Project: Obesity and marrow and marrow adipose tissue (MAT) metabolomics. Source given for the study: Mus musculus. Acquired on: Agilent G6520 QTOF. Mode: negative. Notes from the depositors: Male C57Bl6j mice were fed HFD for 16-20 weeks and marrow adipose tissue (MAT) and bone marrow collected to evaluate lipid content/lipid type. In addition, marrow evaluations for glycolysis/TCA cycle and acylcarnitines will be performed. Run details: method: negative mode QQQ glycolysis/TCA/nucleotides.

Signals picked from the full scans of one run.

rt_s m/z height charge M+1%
1700 447.268 5.0e2 - -
1701 473.272 7.7e2 - -
1701 338.900 5.6e2 - -
1701 505.277 4.9e2 - -
1701 208.071 4.0e2 - -
1702 335.901 7.4e2 - -
1702 316.063 7.0e2 - -
1702 348.874 6.6e2 - -
1702 516.289 4.1e2 - -
1703 116.072 7.4e2 - -
1703 412.826 7.0e2 - -
1703 356.997 4.3e2 - -
1703 449.289 4.2e2 - -
1704 136.935 5.7e2 - -
1704 419.215 5.4e2 - -
1704 458.222 5.1e2 - -
1704 491.270 4.2e2 - -
1705 505.287 5.5e2 - -
1705 276.932 5.2e2 - -
1705 341.029 4.0e2 - -
1705 416.264 3.9e2 - -
1706 474.845 7.5e2 - -
1707 475.287 4.1e2 - -
1708 504.289 6.9e2 - -
1708 280.981 6.0e2 - -
1708 260.920 4.2e2 - -
1708 326.020 4.1e2 - -
1709 341.034 5.0e2 - -
1709 338.896 4.9e2 - -
1710 372.867 5.9e2 - -
1710 474.256 4.8e2 - -
1710 235.923 4.5e2 - -
1710 422.231 4.3e2 - -
1711 214.915 4.9e2 - -
1711 171.139 4.8e2 - -
1711 313.912 4.7e2 - -
1712 304.065 4.3e2 - -
1712 681.344 3.9e2 - -
1713 416.269 4.0e2 - -
1714 230.987 8.4e2 - -
1714 330.976 7.6e2 - -
1714 637.343 5.9e2 - -
1714 348.881 5.9e2 - -
1715 233.057 5.2e2 - -
1715 404.992 4.6e2 - -
1716 198.954 7.5e2 - -
1716 472.247 6.8e2 - -
1716 486.260 6.7e2 - -
1716 504.294 6.0e2 - -
1716 534.810 5.8e2 - -
1716 418.226 4.9e2 - -
1716 727.352 4.1e2 - -
1717 402.997 7.0e2 - -
1717 248.044 5.2e2 - -
1717 491.277 4.6e2 - -
1717 434.293 3.8e2 - -
1718 360.141 4.8e2 - -
1718 673.347 4.4e2 - -
1719 337.899 8.1e2 - -
1719 257.927 8.0e2 - -
1719 270.899 6.8e2 - -
1719 398.862 5.2e2 - -
1719 664.331 4.4e2 - -
1719 415.180 4.3e2 - -
1720 444.238 8.4e2 - -
1720 314.908 7.6e2 - -
1720 155.947 6.1e2 - -
1720 329.091 5.7e2 - -
1720 440.870 4.4e2 - -
1721 367.887 6.9e2 - -
1721 407.279 6.7e2 - -
1721 499.279 5.3e2 - -
1721 211.931 5.2e2 - -
1721 485.269 5.2e2 - -
1721 282.251 4.1e2 - -
1722 119.030 5.7e2 - -
1722 663.342 4.9e2 - -
1722 331.095 4.3e2 - -
1722 180.991 3.7e2 - -
1723 313.908 6.2e2 - -
1723 473.263 5.7e2 - -
1723 371.875 4.7e2 - -
1724 517.279 6.7e2 - -
1724 472.254 5.9e2 - -
1724 347.091 4.3e2 - -
1725 327.022 9.1e2 - -
1725 280.985 7.2e2 - -
1725 253.216 5.3e2 - -
1725 136.936 4.7e2 - -
1725 241.214 4.3e2 - -
1726 265.146 7.2e2 - -
1726 260.918 3.8e2 - -
1727 671.335 6.1e2 - -
1727 430.974 5.8e2 - -
1727 395.867 4.2e2 - -
1728 313.905 4.7e2 - -
1728 241.218 4.6e2 - -
1729 311.168 8.0e2 - -
1729 486.255 6.5e2 - -
1729 338.901 6.0e2 - -
1729 316.064 4.9e2 - -
1729 208.070 4.1e2 - -
1730 276.933 5.2e2 - -
1731 352.861 8.3e2 - -
1731 280.981 7.4e2 - -
1731 348.874 5.8e2 - -
1731 372.869 5.4e2 - -
1731 214.914 5.2e2 - -
1731 418.235 4.1e2 - -
1732 290.906 7.9e2 - -
1732 398.865 5.2e2 - -
1733 272.884 6.4e2 - -
1733 265.148 5.5e2 - -
1733 663.353 4.8e2 - -
1733 269.247 3.7e2 - -
1735 474.841 7.2e2 - -
1735 397.868 6.0e2 - -
1735 164.835 5.4e2 - -
1735 456.828 4.4e2 - -
1735 532.314 4.4e2 - -
1735 230.918 4.4e2 - -
1735 368.886 3.8e2 - -
1736 293.179 5.0e2 - -
1739 517.285 6.5e2 - -
1739 531.296 5.4e2 - -
1739 530.318 5.3e2 - -
1739 502.269 5.0e2 - -
1739 474.249 3.7e2 - -
1740 259.923 6.2e2 - -
1740 446.241 5.5e2 - -
1740 249.977 4.8e2 - -
1740 171.139 4.2e2 - -
1741 635.358 6.8e2 - -
1741 490.280 5.7e2 - -
1741 419.219 4.2e2 - -
1742 402.997 7.2e2 - -
1742 130.992 6.0e2 - -
1742 235.922 4.8e2 - -
1742 253.016 4.6e2 - -
1742 504.288 4.5e2 - -
1742 665.329 4.3e2 - -
1744 119.034 6.3e2 - -
1744 446.231 4.2e2 - -
1745 505.279 7.2e2 - -
1746 265.147 6.4e2 - -
1746 474.847 6.0e2 - -
1746 261.056 5.0e2 - -
1747 530.325 5.8e2 - -
1747 473.265 4.9e2 - -
1748 345.094 8.3e2 - -
1748 330.980 7.8e2 - -
1748 490.273 5.8e2 - -
1748 136.890 5.4e2 - -
1750 511.281 3.7e2 - -
1751 198.956 6.2e2 - -
1751 527.280 3.9e2 - -
1752 635.358 6.0e2 - -
1752 697.349 4.5e2 - -
1752 434.298 3.7e2 - -
1753 194.906 6.7e2 - -
1753 253.021 6.6e2 - -
1753 517.276 5.4e2 - -
1753 372.871 4.6e2 - -
1753 499.281 4.6e2 - -
1753 444.867 4.4e2 - -
1753 665.330 4.3e2 - -
1754 249.975 7.1e2 - -
1754 637.348 5.3e2 - -
1754 136.892 5.1e2 - -
1754 458.221 5.0e2 - -
1754 440.875 4.2e2 - -
1754 211.933 3.8e2 - -
1755 446.234 5.9e2 - -
1755 59.014 5.7e2 - -
1755 180.989 5.1e2 - -
1755 208.073 4.7e2 - -
1755 663.350 4.3e2 - -
1756 198.953 8.7e2 - -
1756 442.865 5.8e2 - -
1756 313.909 5.8e2 - -
1756 527.275 4.7e2 - -
1756 389.119 4.2e2 - -
1756 368.882 4.0e2 - -
1756 358.156 3.7e2 - -
1757 472.247 7.0e2 - -
1757 445.226 4.2e2 - -
1758 272.886 5.0e2 - -
1758 261.058 3.7e2 - -
1759 430.977 6.2e2 - -
1759 516.288 4.6e2 - -
1759 430.836 3.7e2 - -
1760 663.340 4.9e2 - -
1761 164.835 5.7e2 - -
1762 530.315 6.9e2 - -
1762 227.203 5.2e2 - -
1762 371.875 4.2e2 - -
1764 330.979 8.1e2 - -
1764 270.900 6.9e2 - -
1764 194.908 5.6e2 - -
1764 198.958 4.7e2 - -
1765 289.908 8.8e2 - -
1765 412.828 6.1e2 - -
1766 293.179 5.0e2 - -
1766 248.044 4.5e2 - -
1767 261.056 5.0e2 - -
1768 265.150 5.6e2 - -
1768 388.134 4.3e2 - -
1768 199.808 4.2e2 - -
1769 517.285 5.5e2 - -
1769 293.896 5.4e2 - -
1769 313.907 5.1e2 - -
1769 673.343 4.0e2 - -
1770 442.870 6.7e2 - -
1770 502.269 4.0e2 - -
1771 407.282 5.9e2 - -
1771 326.019 4.5e2 - -
1771 637.339 4.4e2 - -
1771 260.922 3.9e2 - -
1772 515.284 7.9e2 - -
1772 309.101 4.4e2 - -
1772 422.228 3.7e2 - -
1773 663.341 5.4e2 - -
1773 194.905 5.0e2 - -
1773 211.930 3.8e2 - -
1774 529.286 5.8e2 - -
1774 505.281 5.5e2 - -
1774 727.362 5.2e2 - -
1775 339.035 8.7e2 - -
1775 290.906 7.3e2 - -
1775 164.837 6.5e2 - -
1775 474.843 5.0e2 - -
1775 445.238 4.0e2 - -
1775 332.917 3.9e2 - -
1775 276.051 3.9e2 - -
1776 338.899 7.1e2 - -
1776 119.033 5.5e2 - -
1776 280.986 5.1e2 - -
1776 372.872 4.5e2 - -
1777 545.291 4.0e2 - -
1778 253.017 4.8e2 - -
1780 279.235 8.2e2 - -
1780 330.981 8.2e2 - -
1780 472.252 5.2e2 - -
1780 397.869 5.1e2 - -
1781 326.025 5.0e2 - -
1781 155.947 3.8e2 - -
1781 473.268 6.4e2 - -
1781 136.934 4.4e2 - -
1781 661.370 4.4e2 - -
1781 341.037 4.1e2 - -
1781 527.279 3.9e2 - -
1783 462.266 7.0e2 - -
1783 474.845 6.6e2 - -
1783 253.022 5.0e2 - -
1783 367.886 4.8e2 - -
1783 440.874 4.3e2 - -
1783 458.221 4.2e2 - -
1784 297.153 5.7e2 - -
1784 172.830 4.7e2 - -
1784 371.874 4.6e2 - -
1784 293.182 3.8e2 - -
1784 418.232 3.8e2 - -
1785 265.146 6.0e2 - -
1785 486.252 5.9e2 - -
1785 499.284 5.1e2 - -
1785 530.311 4.8e2 - -
1785 446.232 4.1e2 - -
1786 168.989 9.0e2 - -
1786 462.274 7.3e2 - -
1786 412.824 6.6e2 - -
1786 403.001 5.9e2 - -
1786 272.883 5.5e2 - -
1787 380.979 8.4e2 - -
1787 241.218 6.1e2 - -
1787 485.271 3.7e2 - -
1790 209.936 9.1e2 - -
1790 515.290 8.1e2 - -
1790 661.383 3.9e2 - -
1792 208.070 4.9e2 - -
1792 198.954 4.8e2 - -
1793 253.218 6.2e2 - -
1793 180.993 4.2e2 - -
1794 130.992 4.6e2 - -
1794 282.253 4.1e2 - -
1795 348.876 6.9e2 - -
1795 171.136 4.3e2 - -
1796 327.015 8.2e2 - -
1796 211.931 6.0e2 - -
1796 486.250 4.7e2 - -
1796 367.886 4.6e2 - -
1797 199.806 5.6e2 - -
1797 486.260 5.2e2 - -
1797 502.256 4.3e2 - -
1798 194.906 7.4e2 - -
1798 513.295 6.5e2 - -
1798 515.283 6.4e2 - -
1798 261.056 6.2e2 - -
1798 504.285 4.4e2 - -
1798 395.866 4.1e2 - -
1799 345.091 8.5e2 - -
1799 329.095 5.7e2 - -
1799 430.973 5.0e2 - -
1800 289.911 7.9e2 - -
1800 297.152 4.3e2 - -
1800 473.269 4.1e2 - -
1800 326.024 4.1e2 - -
1801 294.890 6.3e2 - -
1801 371.872 5.0e2 - -
1803 265.149 6.6e2 - -
1803 444.865 4.5e2 - -
1804 314.907 6.8e2 - -
1804 332.918 5.4e2 - -
1804 517.289 5.4e2 - -
1804 671.336 4.4e2 - -
1804 260.919 4.1e2 - -
1804 440.878 3.8e2 - -
1805 230.984 6.2e2 - -
1805 433.296 5.5e2 - -
1805 499.283 4.8e2 - -
1806 463.269 7.8e2 - -
1806 326.024 4.8e2 - -
1806 136.937 4.0e2 - -
1806 532.316 3.8e2 - -
1807 209.935 7.8e2 - -
1807 274.052 7.4e2 - -
1807 170.832 6.5e2 - -
1807 442.868 5.8e2 - -
1807 211.932 4.5e2 - -
1807 285.102 3.8e2 - -
1808 345.090 7.0e2 - -
1808 490.274 4.4e2 - -
1808 534.810 4.0e2 - -
1809 253.020 6.0e2 - -
1809 272.886 5.1e2 - -
1809 531.300 4.5e2 - -
1809 309.102 4.2e2 - -
1810 180.989 4.9e2 - -
1810 241.216 3.8e2 - -
1811 293.180 4.5e2 - -
1812 194.907 7.6e2 - -
1812 227.202 6.2e2 - -
1812 697.349 4.2e2 - -
1813 486.252 5.8e2 - -
1814 270.903 6.9e2 - -
1814 261.059 3.8e2 - -
1815 119.035 5.6e2 - -
1815 486.259 4.9e2 - -
1815 337.897 4.5e2 - -
1816 290.908 6.7e2 - -
1816 230.990 5.1e2 - -
1816 347.088 3.9e2 - -
1817 250.982 4.4e2 - -
1818 463.269 9.1e2 - -
1818 444.239 5.6e2 - -
1818 136.892 4.7e2 - -
1818 269.249 4.0e2 - -
1818 490.286 4.0e2 - -
1818 313.909 3.9e2 - -
1818 371.871 3.7e2 - -
1819 397.866 4.9e2 - -
1819 430.837 4.4e2 - -
1819 170.831 4.4e2 - -
1819 367.889 4.1e2 - -
1819 637.334 3.8e2 - -
1820 172.834 7.3e2 - -
1820 270.899 7.2e2 - -
1820 337.903 5.2e2 - -
1820 259.925 4.6e2 - -
1820 395.870 4.6e2 - -
1821 257.928 6.6e2 - -
1821 635.358 5.5e2 - -
1821 253.018 5.4e2 - -
1821 505.277 4.8e2 - -
1821 172.831 4.1e2 - -
1822 462.270 6.4e2 - -
1822 472.244 5.7e2 - -
1822 329.093 4.9e2 - -
1823 330.980 6.1e2 - -
1823 663.344 4.6e2 - -
1823 350.863 4.1e2 - -
1823 430.975 3.8e2 - -
1824 280.984 4.5e2 - -
1824 253.023 4.5e2 - -
1825 164.835 5.4e2 - -
1825 130.993 5.2e2 - -
1825 530.317 4.9e2 - -
1826 289.910 9.1e2 - -
1826 327.015 7.4e2 - -
1826 253.219 5.8e2 - -
1826 282.254 3.8e2 - -
1827 316.065 5.3e2 - -
1827 371.867 4.3e2 - -
1828 116.071 6.6e2 - -
1828 171.139 4.4e2 - -
1829 352.857 6.2e2 - -
1829 194.909 5.9e2 - -
1829 402.998 4.1e2 - -
1830 486.251 5.1e2 - -
1831 341.036 4.7e2 - -
1832 272.884 7.1e2 - -
